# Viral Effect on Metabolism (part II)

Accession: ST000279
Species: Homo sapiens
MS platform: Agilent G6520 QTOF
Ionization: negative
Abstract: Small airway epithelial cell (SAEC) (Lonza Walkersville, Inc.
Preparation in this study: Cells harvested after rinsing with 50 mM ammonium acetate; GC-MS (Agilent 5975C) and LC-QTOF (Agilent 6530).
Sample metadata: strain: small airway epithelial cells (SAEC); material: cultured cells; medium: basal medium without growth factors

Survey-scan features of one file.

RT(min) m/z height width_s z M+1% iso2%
26.95 504.330 1.8e3 4 - - -
26.95 233.165 1.8e3 15 - - -
26.95 195.044 1.8e3 8 - - -
26.95 257.221 1.7e3 15 - - -
26.95 649.364 1.6e3 27 - - -
26.97 450.314 5.0e3 48 - - -
26.97 297.245 3.7e3 12 - - -
26.97 600.379 2.7e3 62 - - -
26.97 457.293 2.4e3 23 - - -
26.97 281.143 2.2e3 15 - - -
26.97 623.363 1.9e3 59 - - -
26.97 636.370 1.8e3 5 - - -
26.97 619.341 1.7e3 6 1 62 -
26.97 397.232 1.6e3 5 - - -
26.97 441.280 1.6e3 25 - - -
26.98 287.226 4.6e3 54 - - -
26.98 445.294 3.3e3 35 - - -
26.98 199.174 3.1e3 25 - - -
26.98 727.463 2.5e3 12 1 67 -
26.98 353.203 2.4e3 11 - - -
26.98 359.204 2.4e3 63 - - -
26.98 430.253 2.3e3 123 - - -
26.98 775.455 2.2e3 28 1 55 -
27.00 444.975 4.7e3 10 - - -
27.00 448.272 4.4e3 61 - - -
27.00 583.348 4.4e3 54 - - -
27.00 409.281 3.1e3 50 - - -
27.00 538.329 2.6e3 64 - - -
27.00 774.473 2.1e3 46 - - -
27.00 429.268 2.1e3 59 - - -
27.00 278.157 2.0e3 45 - - -
27.00 716.429 1.8e3 12 - - -
27.00 134.978 1.6e3 60 - - -
27.02 571.240 2.8e3 11 - - -
27.02 563.354 2.6e3 64 - - -
27.02 547.273 2.3e3 11 - - -
27.02 891.548 2.1e3 16 1 65 -
27.02 747.459 2.0e3 18 - - -
27.02 661.365 1.9e3 61 - - -
27.02 306.155 1.7e3 43 - - -
27.02 731.442 1.7e3 8 - - -
27.03 309.177 4.1e3 13 - - -
27.03 618.321 3.2e3 11 - - -
27.03 544.968 2.9e3 10 - - -
27.03 494.971 2.8e3 9 - - -
27.03 717.452 2.7e3 12 - - -
27.03 619.331 2.1e3 7 - - -
27.03 732.429 2.1e3 14 - - -
27.03 488.965 2.0e3 16 - - -
27.03 865.533 2.0e3 13 1 66 -
27.03 601.356 1.9e3 25 - - -
27.03 349.198 1.8e3 7 - - -
27.03 893.530 1.8e3 13 - - -
27.03 746.452 1.8e3 18 - - -
27.03 718.437 1.7e3 22 - - -
27.03 745.453 1.7e3 9 - - -
27.03 261.062 1.6e3 23 - - -
27.03 425.272 1.6e3 15 - - -
27.03 257.226 1.6e3 9 - - -
27.05 575.276 5.0e3 15 - - -
27.05 594.964 3.4e3 11 - - -
27.05 430.976 3.4e3 16 - - -
27.05 505.257 2.5e3 11 - - -
27.05 517.092 2.5e3 12 - - -
27.05 480.973 2.2e3 17 - - -
27.05 194.985 2.1e3 85 - - -
27.05 576.287 2.1e3 11 - - -
27.05 733.444 2.0e3 15 - - -
27.05 719.440 1.8e3 11 - - -
27.05 285.258 1.8e3 9 - - -
27.05 653.281 1.7e3 9 - - -
27.05 718.447 1.7e3 10 - - -
27.05 553.291 1.6e3 7 - - -
27.05 743.465 1.6e3 14 - - -
27.05 548.291 1.6e3 59 - - -
27.07 241.221 4.8e3 18 - - -
27.07 546.246 3.3e3 12 - - -
27.07 644.961 3.2e3 16 - - -
27.07 514.675 2.8e3 13 2 56 -
27.07 415.274 2.8e3 48 - - -
27.07 305.148 2.6e3 6 - - -
27.07 383.124 2.2e3 15 - - -
27.07 381.228 2.2e3 7 - - -
27.07 502.338 2.1e3 10 - - -
27.07 759.454 2.1e3 9 - - -
27.07 590.342 2.0e3 33 - - -
27.07 647.361 2.0e3 33 - - -
27.07 481.164 1.9e3 9 - - -
27.07 758.441 1.8e3 33 - - -
27.07 577.296 1.7e3 10 - - -
27.07 467.305 1.6e3 30 - - -
27.08 271.231 3.8e3 16 - - -
27.08 537.190 3.6e3 12 - - -
27.08 235.111 2.1e3 63 - - -
27.08 279.234 1.9e3 23 - - -
27.08 377.198 1.9e3 20 - - -
27.08 481.314 1.8e3 10 - - -
27.08 228.208 1.7e3 12 - - -
27.08 760.458 1.7e3 15 - - -
27.10 279.164 4.2e3 7 - - -
27.10 462.289 2.7e3 37 - - -
27.10 315.235 2.1e3 12 - - -
27.10 617.358 1.9e3 86 - - -
27.10 761.463 1.6e3 17 - - -
27.12 364.238 4.0e3 25 - - -
27.12 337.212 3.5e3 7 - - -
27.12 401.282 1.8e3 10 - - -
27.12 428.271 1.7e3 15 - - -
27.13 351.224 3.6e3 12 - - -
27.13 597.249 3.2e3 17 1 42 -
27.13 646.348 2.2e3 8 - - -
27.13 601.347 1.8e3 21 - - -
27.15 603.328 3.0e3 10 - - -
27.15 299.254 2.9e3 8 - - -
27.15 574.294 2.0e3 7 - - -
27.15 699.423 2.0e3 37 - - -
27.15 491.290 1.8e3 9 - - -
27.17 583.233 4.9e3 8 - - -
27.17 532.268 4.4e3 6 1 48 -
27.17 120.034 3.1e3 66 - - -
27.17 419.274 2.8e3 4 - - -
27.17 287.050 2.1e3 13 - - -
27.17 183.015 1.8e3 14 - - -
27.18 307.191 4.4e3 8 - - -
27.18 225.081 3.1e3 25 - - -
27.18 465.293 1.8e3 18 - - -
27.18 584.329 1.8e3 10 - - -
27.22 392.247 2.5e3 42 - - -
27.22 383.129 2.3e3 10 - - -
27.22 537.321 1.9e3 5 - - -
27.22 495.181 1.7e3 6 - - -
27.22 287.104 1.6e3 11 - - -
27.23 262.079 3.2e3 60 - - -
27.23 457.288 2.5e3 11 - - -
27.23 249.982 2.4e3 4 - - -
27.23 420.263 2.2e3 20 - - -
27.23 428.267 1.7e3 20 - - -
27.23 397.147 1.7e3 16 - - -
27.25 419.268 2.5e3 12 - - -
27.25 215.038 1.6e3 10 - - -
27.27 344.999 3.8e3 40 - - -
27.27 366.157 1.8e3 11 - - -
27.28 341.188 2.1e3 10 - - -
27.28 464.294 1.8e3 46 - - -
27.30 361.192 3.2e3 138 - - -
27.30 157.089 2.1e3 158 - - -
27.30 488.294 2.0e3 11 - - -
27.30 514.302 1.9e3 23 - - -
27.30 464.300 1.8e3 10 - - -
27.30 540.310 1.7e3 57 - - -
27.32 249.978 2.2e3 13 - - -
27.32 511.290 2.0e3 23 - - -
27.32 168.968 1.8e3 25 - - -
27.32 478.306 1.6e3 8 - - -
27.32 375.198 1.6e3 8 - - -
27.33 297.199 2.2e3 7 - - -
27.33 495.282 1.7e3 6 - - -
27.33 327.016 1.6e3 12 - - -
27.37 171.105 4.8e3 170 - - -
27.37 383.125 2.5e3 13 - - -
27.37 294.988 1.6e3 6 - - -
27.37 574.305 1.6e3 14 - - -
27.38 145.036 1.8e3 111 - - -
27.38 377.190 1.8e3 6 - - -
27.38 488.285 1.7e3 41 - - -
27.38 237.097 1.6e3 10 - - -
27.40 423.278 1.9e3 45 - - -
27.40 436.282 1.9e3 19 - - -
27.42 271.083 4.7e3 48 - - -
27.42 457.279 2.1e3 19 - - -
27.42 253.219 2.1e3 11 - - -
27.43 465.301 2.9e3 9 1 37 -
27.43 274.057 2.2e3 18 - - -
27.43 352.096 1.6e3 19 - - -
27.45 474.279 2.1e3 10 - - -
27.45 277.061 2.0e3 28 - - -
27.47 347.214 3.3e3 12 - - -
27.47 318.151 2.7e3 364 - - -
27.47 477.322 2.2e3 7 - - -
27.50 448.267 3.8e3 179 - - -
27.50 470.256 2.6e3 37 - - -
27.50 471.272 2.1e3 38 - - -
27.50 497.279 1.9e3 89 - - -
27.50 575.281 1.8e3 7 - - -
27.52 483.275 1.6e3 16 - - -
27.53 271.081 5.1e3 4 - - -
27.53 377.192 1.8e3 22 - - -
27.55 369.106 2.8e3 165 - - -
27.55 483.269 1.6e3 11 - - -
27.57 210.919 2.6e3 108 - - -
27.57 287.048 2.5e3 7 - - -
27.57 138.942 2.1e3 206 - - -
27.57 261.062 1.7e3 16 - - -
27.57 650.410 1.7e3 12 - - -
27.58 383.124 2.7e3 139 - - -
27.58 289.120 1.6e3 18 - - -
27.60 603.342 1.8e3 107 - - -
27.62 347.210 2.6e3 6 - - -
27.62 195.039 2.2e3 16 - - -
27.62 445.284 2.0e3 34 - - -
27.63 420.257 2.3e3 31 - - -
27.63 341.030 1.8e3 50 - - -
27.63 254.073 1.6e3 8 - - -
27.65 235.106 1.8e3 5 - - -
27.67 514.293 1.9e3 55 - - -
27.67 474.279 1.9e3 5 - - -
27.68 392.240 1.7e3 24 - - -
27.68 309.086 1.6e3 35 - - -
27.68 315.246 1.6e3 16 - - -
27.70 457.286 1.7e3 8 - - -
27.72 327.020 1.9e3 21 - - -
27.72 352.093 1.8e3 24 - - -
27.73 225.078 3.9e3 33 - - -
27.75 345.090 2.2e3 64 - - -
27.75 277.059 1.9e3 39 - - -
27.75 621.358 1.7e3 93 - - -
27.77 474.285 1.9e3 7 - - -
27.77 624.402 1.8e3 27 - - -
27.77 472.267 1.6e3 36 - - -
27.78 307.018 2.0e3 17 - - -
27.80 463.297 3.4e3 37 - - -
27.80 207.017 2.9e3 28 - - -
27.80 583.348 2.4e3 7 - - -
27.80 428.267 1.7e3 36 - - -
27.82 476.329 3.0e3 27 - - -
27.82 297.197 1.7e3 22 - - -
27.83 477.318 1.8e3 9 - - -
27.83 457.289 1.8e3 20 - - -
27.85 347.210 2.4e3 21 - - -
27.85 254.076 1.9e3 138 - - -
27.85 269.246 1.7e3 45 - - -
27.87 294.985 1.6e3 79 - - -
27.88 575.280 1.8e3 65 - - -
27.90 418.252 3.0e3 194 - - -
27.92 261.061 2.2e3 24 - - -
27.93 237.095 1.6e3 17 - - -
27.95 307.022 1.9e3 7 - - -
27.97 291.105 3.5e3 211 - - -
27.97 241.220 2.7e3 26 - - -
27.97 289.114 1.7e3 19 - - -
27.97 248.057 1.6e3 10 - - -
27.98 263.106 2.8e3 76 - - -
28.00 460.299 2.0e3 90 - - -
28.00 590.349 1.6e3 28 - - -
28.02 352.097 1.7e3 6 - - -
28.03 345.001 3.1e3 22 - - -
28.03 603.336 1.6e3 10 - - -
28.03 234.926 1.6e3 82 - - -
28.05 263.045 2.5e3 8 - - -
28.05 157.035 1.6e3 109 - - -
28.08 255.026 3.1e3 74 - - -
28.08 339.200 1.7e3 64 - - -
28.10 504.236 2.2e3 15 - - -
28.13 365.228 2.5e3 19 - - -
28.15 450.302 1.6e3 23 - - -
28.17 473.286 3.5e3 179 - - -
28.18 420.256 1.8e3 8 - - -
28.20 263.048 2.9e3 22 - - -
28.20 287.048 2.1e3 113 - - -
28.20 287.102 2.0e3 74 - - -
28.20 235.106 1.9e3 19 - - -
28.22 419.257 1.6e3 38 - - -
28.23 417.268 2.6e3 41 - - -
28.23 347.207 2.1e3 30 - - -
28.23 237.098 1.8e3 11 - - -
28.25 406.246 1.8e3 76 - - -
28.30 215.039 2.6e3 69 - - -
28.35 307.020 2.1e3 19 - - -
28.35 237.093 1.6e3 10 - - -
28.37 263.044 3.0e3 20 - - -
28.37 248.059 1.8e3 16 - - -
28.37 236.050 1.7e3 56 - - -
28.37 388.138 1.7e3 30 - - -
28.38 344.997 3.0e3 32 - - -
28.38 277.060 1.7e3 44 - - -
28.38 420.250 1.6e3 35 - - -
28.40 255.029 2.9e3 18 - - -
28.42 263.107 2.1e3 8 - - -
28.43 262.077 3.4e3 171 - - -
28.45 476.322 2.5e3 20 - - -
28.45 289.122 1.9e3 6 - - -
28.45 157.034 1.6e3 90 - - -
28.47 463.290 2.9e3 124 - - -
28.47 583.349 1.8e3 25 - - -
28.48 365.236 2.2e3 48 - - -
28.50 564.342 1.8e3 121 - - -
28.52 476.326 2.1e3 7 - - -
28.52 487.283 1.9e3 20 - - -
28.52 122.970 1.6e3 73 - - -
28.53 462.281 1.8e3 14 - - -
28.53 490.307 1.6e3 20 - - -
28.55 178.048 1.8e3 134 - - -
28.55 341.028 1.7e3 43 - - -
28.55 366.109 1.7e3 21 - - -
28.55 237.097 1.7e3 25 - - -
28.57 356.996 1.9e3 16 - - -
28.60 248.056 1.8e3 12 - - -
28.60 491.298 1.7e3 10 - - -
28.60 415.259 1.6e3 18 - - -
28.65 609.361 2.1e3 74 - - -
28.67 439.115 2.8e3 252 1 30 -
28.67 392.235 1.8e3 39 - - -
28.68 194.986 2.1e3 124 - - -
28.68 417.265 2.1e3 49 - - -
28.68 377.192 1.8e3 26 - - -
28.70 248.058 2.3e3 21 - - -
28.70 210.921 1.7e3 12 - - -
28.73 195.041 2.4e3 37 - - -
28.73 592.332 1.7e3 115 - - -
28.73 476.311 1.7e3 6 - - -
28.75 263.042 2.7e3 11 - - -
28.75 263.103 2.4e3 18 - - -
28.75 462.285 1.9e3 68 - - -
28.75 269.047 1.7e3 36 - - -
28.75 309.083 1.7e3 13 - - -
28.77 234.052 2.1e3 60 - - -
28.78 352.038 2.8e3 299 - - -
28.78 555.202 1.9e3 12 1 47 -
28.82 269.247 2.1e3 28 - - -
28.83 445.278 1.6e3 62 - - -
28.87 255.027 3.0e3 32 - - -
28.87 334.147 2.8e3 142 - - -
28.88 156.951 2.9e3 36 - - -
28.88 347.205 1.7e3 17 - - -
28.90 307.160 1.7e3 8 - - -
28.93 504.235 2.2e3 32 - - -
28.93 337.231 1.9e3 104 - - -
28.93 235.107 1.7e3 10 - - -
28.95 344.995 3.1e3 37 - - -
28.95 377.189 1.8e3 9 - - -
28.97 269.243 1.7e3 17 - - -
28.98 279.137 1.6e3 12 - - -
29.00 120.035 3.6e3 89 - - -
29.00 476.318 2.0e3 17 - - -
29.03 307.019 2.0e3 36 - - -
29.03 327.017 2.0e3 93 - - -
29.05 397.139 2.4e3 146 1 37 -
29.05 435.274 2.2e3 7 1 46 -
29.07 983.990 2.1e3 16 - - -
29.07 474.281 1.7e3 56 - - -
29.08 223.027 1.8e3 9 - - -
29.08 237.095 1.7e3 8 - - -
29.12 341.033 1.5e3 20 - - -
29.13 263.106 2.0e3 23 - - -
29.13 339.199 2.0e3 34 - - -
29.13 289.123 1.6e3 9 - - -
29.15 337.234 1.7e3 15 - - -
29.17 297.155 2.8e3 82 - - -
29.18 263.047 2.9e3 34 - - -
29.18 261.060 2.8e3 73 - - -
29.22 287.102 2.0e3 42 - - -
29.22 248.058 1.9e3 13 - - -
29.22 446.274 1.8e3 62 - - -
29.23 555.207 2.2e3 39 - - -
29.23 365.231 2.1e3 9 - - -
29.23 504.233 2.0e3 23 - - -
29.25 120.033 3.4e3 10 - - -
29.25 430.251 1.6e3 66 - - -
29.28 391.242 2.3e3 97 - - -
29.28 341.028 1.6e3 24 - - -
29.30 325.024 4.2e3 192 - - -
29.32 369.101 2.4e3 14 - - -
29.32 263.104 2.3e3 28 - - -
29.32 269.248 1.7e3 12 - - -
29.32 356.996 1.6e3 142 - - -
29.33 268.152 1.8e3 39 - - -
29.33 366.108 1.6e3 13 - - -
29.38 261.061 2.6e3 6 - - -
29.40 248.058 2.1e3 13 - - -
29.42 345.089 2.2e3 98 - - -
29.42 489.300 1.7e3 8 - - -
29.43 195.040 2.1e3 47 - - -
29.43 145.035 1.6e3 34 - - -
29.45 183.011 1.8e3 93 - - -
29.48 322.215 1.9e3 16 - - -
29.48 304.174 1.9e3 9 - - -
29.52 489.308 1.7e3 7 - - -
29.53 120.033 3.0e3 15 - - -
29.53 309.084 1.6e3 39 - - -
29.57 341.025 1.7e3 22 - - -
29.58 476.315 1.7e3 10 - - -
29.60 307.019 2.3e3 62 - - -
29.60 369.103 2.2e3 158 - - -
29.60 176.932 1.7e3 56 - - -
29.62 287.102 1.8e3 13 - - -
29.63 365.235 1.9e3 5 - - -
29.63 474.277 1.7e3 21 - - -
29.65 417.267 1.8e3 35 - - -
29.68 555.211 1.8e3 7 - - -
29.70 487.281 1.8e3 22 - - -
29.70 555.202 1.8e3 26 - - -
29.70 446.272 1.6e3 4 - - -
29.70 460.299 1.6e3 13 - - -
29.72 344.994 3.2e3 83 - - -
29.72 269.244 1.8e3 26 - - -
29.73 575.274 1.6e3 34 - - -
29.75 489.299 1.9e3 54 - - -
29.75 377.191 1.8e3 67 - - -
29.78 446.274 1.8e3 31 - - -
29.78 277.057 1.6e3 46 - - -
